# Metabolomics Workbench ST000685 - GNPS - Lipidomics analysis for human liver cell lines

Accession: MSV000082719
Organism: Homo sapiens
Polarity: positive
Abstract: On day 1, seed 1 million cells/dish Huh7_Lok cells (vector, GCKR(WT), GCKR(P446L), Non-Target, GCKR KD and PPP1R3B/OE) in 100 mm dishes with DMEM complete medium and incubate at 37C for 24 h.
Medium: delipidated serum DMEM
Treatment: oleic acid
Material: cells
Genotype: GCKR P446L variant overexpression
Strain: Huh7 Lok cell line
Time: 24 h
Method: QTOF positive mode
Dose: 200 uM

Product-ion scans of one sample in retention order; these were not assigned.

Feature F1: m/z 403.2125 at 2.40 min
[321.2088, 100] | [339.2202, 27] | [343.2006, 13] | [345.2112, 4] | [362.2345, 3] | [403.2132, 70]

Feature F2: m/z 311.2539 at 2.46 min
[73.0765, 2] | [136.9288, 2] | [162.1263, 2] | [281.2963, 3] | [282.2795, 47] | [293.2294, 4] | [293.2923, 2] | [294.1558, 2] | [311.2526, 100]

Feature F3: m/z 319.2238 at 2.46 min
[121.0996, 1] | [203.1442, 2] | [278.2448, 9] | [300.9307, 3] | [319.2238, 100]

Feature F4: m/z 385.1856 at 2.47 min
[80.9487, 18] | [187.0550, 4] | [243.1158, 4] | [243.2126, 3] | [325.2029, 68] | [326.1784, 4] | [327.2269, 79] | [343.2127, 12] | [343.2342, 3] | [385.1857, 100]

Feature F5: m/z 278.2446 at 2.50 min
[121.0285, 4] | [149.0226, 100] | [205.0839, 20] | [278.2445, 15]

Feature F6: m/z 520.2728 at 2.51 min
[136.9309, 2] | [192.9563, 3] | [339.2163, 2] | [361.2351, 1] | [403.2074, 1] | [421.2024, 2] | [459.2185, 25] | [464.2411, 2] | [476.3855, 3] | [477.2289, 14] | [478.2328, 2] | [479.2004, 14] | [497.2065, 4] | [520.2740, 100]

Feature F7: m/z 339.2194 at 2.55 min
[81.0675, 6] | [214.9513, 5] | [227.0892, 8] | [256.9644, 42] | [279.2202, 12] | [303.2690, 6] | [307.2661, 15] | [321.2077, 100] | [321.2300, 12] | [321.2723, 3] | [339.2206, 54]

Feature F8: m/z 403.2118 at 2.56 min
[284.2607, 3] | [321.2079, 60] | [338.1291, 2] | [339.2199, 22] | [343.1978, 6] | [362.2342, 3] | [403.2126, 100]

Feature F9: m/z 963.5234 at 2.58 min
[326.3048, 1] | [327.2262, 11] | [327.3224, 1] | [482.3256, 2] | [659.2847, 21] | [960.4011, 1] | [963.5247, 100]

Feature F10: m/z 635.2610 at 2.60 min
[122.0787, 6] | [494.3532, 46] | [494.3893, 87] | [575.2212, 12] | [579.2337, 100] | [617.4016, 77] | [618.4312, 26]

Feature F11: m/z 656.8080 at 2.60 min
[525.1790, 11] | [527.1885, 5] | [528.1884, 3] | [581.2433, 45] | [582.2457, 7] | [583.2480, 14] | [584.2521, 21] | [637.3039, 100] | [638.3083, 20] | [639.3099, 22] | [640.3141, 64] | [648.2972, 3] | [654.3308, 15] | [656.8091, 23]

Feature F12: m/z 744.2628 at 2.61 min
[643.3109, 5] | [659.2875, 52] | [660.2850, 2] | [662.2963, 2] | [684.3354, 2] | [699.2856, 2] | [700.2852, 13] | [741.8575, 2] | [744.2629, 100]
